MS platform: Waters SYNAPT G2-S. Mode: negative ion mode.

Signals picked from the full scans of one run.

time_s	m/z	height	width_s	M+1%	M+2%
6	435.857	2.7e2	9	-	-
8	732.789	3.0e2	9	-	-
10	316.879	2.5e2	10	-	-
11	618.803	2.3e2	16	-	-
11	534.873	2.1e2	9	-	-
13	526.864	2.9e2	21	-	-
14	290.889	4.9e2	10	-	-
15	284.930	2.4e2	15	-	-
16	162.968	2.5e2	11	-	-
16	161.894	2.4e2	8	-	-
16	498.794	2.1e2	9	-	-
16	559.790	2.1e2	9	-	-
17	582.879	7.0e2	14	-	-
17	262.854	4.1e2	32	-	-
17	602.815	2.2e2	8	-	-
17	596.847	2.1e2	22	-	-
18	407.849	4.8e2	6	-	-
18	648.763	2.1e2	4	-	-
19	298.942	5.9e2	30	-	-
20	116.929	2.3e2	12	-	-
21	330.914	2.7e2	25	-	-
21	536.843	2.2e2	21	-	-
22	628.781	2.3e2	20	-	-
24	390.893	2.6e2	20	-	-
24	164.895	2.3e2	19	-	-
25	340.870	4.8e2	23	-	-
25	482.817	2.1e2	8	-	-
26	492.813	3.0e2	17	-	-
26	300.902	2.6e2	9	-	-
26	456.862	2.3e2	9	-	-
27	322.865	5.4e2	22	-	-
27	392.887	3.6e2	14	-	-
27	290.887	3.5e2	10	-	-
27	502.903	2.8e2	17	-	-
27	165.902	2.7e2	14	-	-
27	453.926	2.6e2	22	-	-
27	292.987	2.4e2	26	-	-
27	650.771	2.4e2	15	-	-
27	648.825	2.3e2	14	-	-
27	368.892	2.2e2	11	-	-
27	222.960	2.1e2	15	-	-
28	399.868	3.1e2	18	-	-
28	376.904	2.6e2	5	-	-
28	740.733	2.3e2	4	-	-
28	385.939	2.2e2	23	-	-
28	718.744	2.1e2	13	-	-
28	150.938	2.1e2	11	-	-
29	512.851	3.1e2	12	-	-
29	722.831	3.1e2	21	-	-
30	392.851	4.0e2	18	-	-
30	492.805	3.5e2	16	-	-
30	407.851	3.2e2	7	-	-
30	496.887	2.3e2	18	-	-
31	180.912	2.5e2	16	-	-
31	521.909	2.4e2	15	-	-
31	582.773	2.1e2	9	-	-
32	656.888	3.2e2	10	-	-
32	489.801	2.7e2	7	-	-
32	152.917	2.6e2	19	-	-
32	417.844	2.5e2	17	-	-
32	151.916	2.5e2	7	-	-
33	476.845	3.4e2	14	-	-
33	317.880	2.5e2	17	-	-
33	238.915	2.5e2	7	-	-
33	536.883	2.1e2	8	-	-
33	365.888	2.1e2	17	-	-
35	602.827	7.2e2	14	-	-
35	329.873	2.8e2	28	-	-
35	466.888	2.6e2	31	-	-
35	234.871	2.6e2	14	-	-
35	447.841	2.4e2	12	-	-
35	786.740	2.1e2	9	-	-
36	582.883	5.1e2	14	-	-
36	167.917	2.7e2	10	-	-
36	582.783	2.6e2	7	-	-
36	317.950	2.5e2	8	-	-
36	560.801	2.5e2	10	-	-
36	550.842	2.1e2	13	-	-
36	442.893	2.1e2	21	-	-
37	656.881	3.9e2	7	-	-
37	660.864	3.2e2	6	-	-
37	724.872	3.0e2	11	-	-
37	192.910	2.5e2	11	-	-
37	284.933	2.1e2	7	-	-
38	368.892	3.2e2	6	-	-
40	259.007	9.8e2	4	-	-
40	280.987	9.4e2	3	-	-
40	156.895	6.8e2	7	-	-
40	150.887	6.1e2	3	-	-
41	143.866	1.0e3	5	-	-
41	223.839	5.8e2	4	-	-
41	153.998	4.4e2	3	-	-
41	170.996	3.2e2	5	-	-
42	119.947	1.3e3	4	-	-
42	186.874	1.1e3	9	-	-
42	183.914	4.0e2	4	-	-
42	185.877	3.6e2	8	-	-
42	303.851	3.3e2	7	-	-
42	166.924	2.7e2	10	-	-
43	279.855	8.2e2	6	-	-
43	164.928	7.5e2	10	-	-
43	191.947	6.7e2	8	-	-
43	166.866	4.4e2	8	-	-
43	261.847	4.3e2	8	-	-
43	296.891	3.3e2	5	-	-
43	201.879	2.6e2	5	-	-
43	106.981	2.3e2	7	-	-
44	253.965	1.4e3	5	-	-
44	327.969	7.8e2	4	-	-
44	129.976	7.6e2	6	-	-
44	102.957	7.4e2	5	-	-
44	79.957	7.4e2	6	-	-
44	126.003	5.1e2	6	-	-
44	230.882	2.4e2	8	-	-
46	146.961	1.4e3	4	-	-
46	398.866	1.4e3	7	-	-
46	240.911	1.0e3	7	-	-
46	146.939	1.0e3	5	-	-
46	330.880	8.8e2	5	-	-
46	179.056	6.7e2	4	-	-
46	253.916	6.0e2	4	-	-
46	224.938	5.6e2	7	-	-
46	210.919	4.0e2	5	-	-
46	194.923	3.6e2	5	-	-
47	166.910	1.5e3	5	-	-
47	219.027	1.3e3	5	-	-
47	128.036	1.2e3	3	-	-
47	218.031	1.2e3	5	-	-
47	159.009	7.8e2	5	-	-
47	158.012	7.2e2	5	-	-
47	148.900	7.0e2	6	-	-
47	209.909	6.3e2	5	-	-
47	377.086	6.1e2	6	-	-
47	226.878	5.8e2	6	-	-
47	262.037	5.0e2	5	-	-
47	217.035	4.8e2	5	-	-
47	131.013	4.6e2	5	-	-
47	236.020	4.4e2	4	-	-
47	192.907	4.3e2	5	-	-
47	237.905	3.9e2	4	-	-
47	255.914	3.6e2	5	-	-
47	252.920	3.0e2	5	-	-
47	130.017	2.9e2	5	-	-
47	175.939	2.1e2	5	-	-
48	243.880	1.5e3	7	-	-
48	287.887	1.1e3	6	-	-
48	244.887	6.6e2	7	-	-
48	281.248	6.5e2	8	-	-
48	272.882	6.4e2	5	-	-
48	279.233	4.8e2	6	-	-
48	228.892	4.6e2	6	-	-
48	387.116	3.3e2	4	-	-
48	340.866	2.9e2	7	-	-
49	172.958	8.8e2	3	-	-
49	198.954	8.1e2	3	-	-
49	240.870	7.7e2	4	-	-
49	308.098	7.5e2	9	-	-
49	258.920	7.4e2	7	-	-
49	255.233	7.3e2	14	-	-
49	237.871	5.0e2	10	-	-
49	238.870	4.4e2	8	-	-
49	164.984	4.4e2	6	-	-
49	321.858	4.2e2	6	-	-
49	435.855	3.5e2	6	-	-
49	116.928	2.3e2	19	-	-
50	131.082	2.2e2	7	-	-
51	89.024	9.9e2	8	-	-
51	400.908	8.4e2	5	-	-
51	434.917	6.9e2	9	-	-
51	224.999	5.9e2	7	-	-
51	1084.755	5.0e2	5	-	-
52	360.974	1.5e3	5	-	-
52	896.826	1.5e3	5	-	-
52	740.844	1.5e3	5	-	-
52	456.898	1.4e3	5	-	-
52	1068.782	1.3e3	5	-	-
52	578.869	1.2e3	5	-	-
52	834.842	1.0e3	4	-	-
52	306.919	1.0e3	7	-	-
52	468.895	8.7e2	5	-	-
52	442.893	8.2e2	5	-	-
52	290.947	8.2e2	5	-	-
52	889.812	7.6e2	5	-	-
52	494.911	7.3e2	9	-	-
52	646.856	7.1e2	5	-	-
52	714.842	6.9e2	5	-	-
52	322.905	6.6e2	4	-	-
52	102.957	6.5e2	5	-	-
52	510.881	6.5e2	5	-	-
52	726.860	6.1e2	5	-	-
52	700.907	5.5e2	4	-	-
52	798.815	5.1e2	5	-	-
52	332.922	4.7e2	4	-	-
52	526.867	4.6e2	8	-	-
53	292.986	1.5e3	8	-	-
53	426.923	1.5e3	9	-	-
53	964.814	1.1e3	4	-	-
53	428.961	9.3e2	5	-	-
53	787.834	8.7e2	4	-	-
53	632.923	8.5e2	5	-	-
53	564.934	8.5e2	5	-	-
53	238.932	8.4e2	14	-	-
53	388.912	7.1e2	7	-	-
53	630.885	6.9e2	5	-	-
53	222.961	5.9e2	9	-	-
53	358.935	4.2e2	4	-	-
53	1152.740	3.5e2	4	-	-
54	973.300	3.1e2	4	-	-
54	512.876	2.8e2	5	-	-
54	365.888	2.8e2	11	-	-
55	394.889	1.3e3	6	-	-
55	190.929	1.2e3	6	-	-
55	258.915	1.0e3	7	-	-
55	326.903	9.6e2	7	-	-
55	654.843	7.0e2	6	-	-
55	738.797	6.2e2	4	-	-
55	670.814	3.4e2	6	-	-
57	444.865	1.3e3	4	-	-
57	158.979	8.5e2	5	-	-
57	146.939	7.8e2	4	-	-
57	114.989	6.0e2	8	-	-
57	102.972	5.8e2	4	-	-
57	648.824	4.6e2	5	-	-
57	160.976	4.6e2	4	-	-
58	166.910	1.4e3	48	-	-
58	224.938	1.0e3	6	-	-
58	262.894	3.5e2	3	-	-
58	234.870	3.0e2	8	-	-
58	150.938	2.5e2	5	-	-
59	330.879	1.3e3	6	-	-
60	507.807	4.7e2	6	-	-
60	238.870	3.5e2	14	-	-
60	176.928	3.2e2	4	-	-
60	291.884	2.1e2	11	-	-
61	435.854	4.7e2	7	-	-
61	240.870	3.9e2	8	-	-
61	279.856	3.4e2	6	-	-
61	490.804	2.7e2	5	-	-
61	536.844	2.6e2	8	-	-
61	242.872	2.3e2	21	-	-
61	559.784	2.0e2	4	-	-
62	289.885	1.2e3	234	-	-
62	228.891	4.3e2	8	-	-
62	475.835	3.6e2	17	-	-
62	417.844	3.1e2	11	-	-
63	303.846	4.5e2	9	-	-
63	529.790	3.7e2	36	-	-
63	597.777	2.0e2	13	-	-
63	239.872	2.0e2	6	-	-
64	292.986	1.4e3	4	-	-
64	360.972	1.1e3	4	-	-
64	224.999	9.6e2	4	-	-
64	428.960	5.8e2	4	-	-
64	422.942	4.0e2	4	-	-
65	322.912	2.8e2	10	-	-
65	528.819	2.2e2	7	-	-
65	337.872	2.1e2	8	-	-
66	534.841	8.1e2	58	-	-
66	558.789	2.5e2	18	-	-
68	195.913	3.7e2	24	-	-
68	216.944	2.9e2	12	-	-
68	392.887	2.8e2	9	-	-
68	284.932	2.7e2	5	-	-
69	566.813	5.1e2	32	-	-
69	160.923	3.5e2	6	-	-
69	497.818	2.8e2	21	-	-
69	261.890	2.7e2	20	-	-
69	328.904	2.6e2	13	-	-
69	243.947	2.4e2	60	-	-
69	724.870	2.4e2	13	-	-
70	228.893	4.9e2	63	-	-
70	460.837	4.8e2	32	-	-
70	557.790	3.0e2	13	-	-
70	385.873	2.8e2	39	-	-
70	234.933	2.8e2	7	-	-
70	587.856	2.2e2	10	-	-
71	398.867	1.3e3	120	-	-
71	178.933	5.4e2	50	-	-
71	498.826	5.0e2	25	-	-
71	362.851	3.2e2	17	-	-
71	158.893	2.6e2	38	-	-
71	137.036	2.6e2	8	-	-
71	104.954	2.4e2	12	-	-
71	152.917	2.4e2	12	-	-
72	430.839	8.9e2	49	-	-
72	466.854	8.0e2	51	-	-
72	232.925	4.7e2	22	-	-
72	162.895	3.3e2	8	-	-
72	489.797	3.3e2	14	-	-
72	602.861	2.2e2	11	-	-
73	244.887	9.6e2	53	-	-
73	272.882	8.2e2	86	-	-
73	407.849	5.3e2	10	-	-
73	596.810	3.1e2	8	-	-
73	195.906	3.0e2	10	-	-
73	416.895	2.6e2	10	-	-
73	664.801	2.4e2	14	-	-
73	365.887	2.1e2	9	-	-
74	196.921	3.7e2	32	-	-
74	324.896	2.0e2	26	-	-
75	228.890	5.7e2	8	-	-
75	290.890	5.3e2	11	-	-
75	330.914	4.0e2	26	-	-
75	399.867	2.8e2	7	-	-
75	408.856	2.8e2	17	-	-
75	460.874	2.6e2	14	-	-
75	244.878	2.4e2	17	-	-
76	150.916	1.4e3	83	-	-
76	508.873	3.3e2	14	-	-
76	528.824	3.3e2	53	-	-
76	492.808	3.1e2	33	-	-
76	290.894	2.6e2	13	-	-
76	368.889	2.3e2	39	-	-
76	550.807	2.2e2	15	-	-
76	308.916	2.2e2	20	-	-
77	602.821	4.7e2	9	-	-
77	352.918	3.7e2	20	-	-
77	273.882	2.7e2	7	-	-
77	426.861	2.6e2	7	-	-
77	465.845	2.3e2	14	-	-
77	292.891	2.2e2	15	-	-
77	612.815	2.1e2	22	-	-
77	567.810	2.1e2	9	-	-
80	738.803	2.9e2	20	-	-
80	453.924	2.7e2	8	-	-
80	132.928	2.3e2	13	-	-
81	262.854	2.3e2	29	-	-
81	239.871	2.2e2	13	-	-
81	678.799	2.0e2	18	-	-
82	262.892	2.8e2	10	-	-
82	582.777	2.6e2	8	-	-
82	245.877	2.6e2	14	-	-
83	162.893	5.2e2	14	-	-
83	382.897	4.9e2	7	-	-
83	502.904	2.8e2	25	-	-
83	452.876	2.5e2	10	-	-
83	764.753	2.2e2	10	-	-
84	195.910	3.9e2	10	-	-
84	476.838	2.4e2	45	-	-
84	240.929	2.0e2	16	-	-
85	602.829	6.0e2	25	-	-
85	426.920	3.4e2	10	-	-
85	618.829	2.9e2	31	-	-
85	156.895	2.7e2	28	-	-
85	718.756	2.2e2	11	-	-
85	702.783	2.0e2	10	-	-
86	240.910	1.1e3	60	-	-
86	392.888	2.1e2	11	-	-
87	264.016	7.5e2	7	-	-
87	258.916	3.9e2	44	-	-
87	399.989	3.6e2	10	-	-
87	626.780	3.0e2	14	-	-
87	384.876	2.8e2	41	-	-
87	648.826	2.2e2	25	-	-
88	226.877	6.5e2	58	-	-
88	341.865	3.7e2	6	-	-
88	245.895	2.3e2	34	-	-
88	452.861	2.3e2	37	-	-
88	130.087	2.1e2	12	-	-
90	460.870	4.1e2	10	-	-
90	466.887	3.9e2	9	-	-
91	526.865	6.0e2	5	-	-
91	431.839	2.6e2	28	-	-
91	102.972	2.4e2	14	-	-
91	261.892	2.4e2	37	-	-
91	544.826	2.1e2	18	-	-
91	214.914	2.1e2	37	-	-
91	245.884	2.1e2	7	-	-
92	340.868	5.5e2	61	-	-
92	358.935	2.7e2	32	-	-
92	576.862	2.5e2	25	-	-
92	274.879	2.2e2	8	-	-
92	323.854	2.0e2	25	-	-
93	211.908	3.4e2	85	-	-
93	152.917	2.8e2	14	-	-
93	150.938	2.4e2	29	-	-
93	290.893	2.1e2	13	-	-
94	148.900	7.4e2	52	-	-
94	322.864	4.4e2	10	-	-
94	362.852	4.2e2	5	-	-
94	320.886	3.1e2	8	-	-
94	502.901	3.1e2	3	-	-
94	392.883	2.9e2	32	-	-
94	510.880	2.4e2	32	-	-
94	262.853	2.3e2	17	-	-
94	376.906	2.0e2	34	-	-
95	512.855	4.1e2	5	-	-
95	159.894	3.5e2	15	-	-
95	376.884	3.4e2	25	-	-
95	660.866	2.5e2	7	-	-
95	316.886	2.3e2	36	-	-
96	408.855	3.1e2	37	-	-
96	426.861	3.0e2	19	-	-
96	178.950	2.8e2	8	-	-
96	397.864	2.8e2	6	-	-
96	332.878	2.7e2	20	-	-
96	528.829	2.6e2	24	-	-
96	286.843	2.4e2	18	-	-
96	533.832	2.1e2	23	-	-
96	148.957	2.0e2	22	-	-
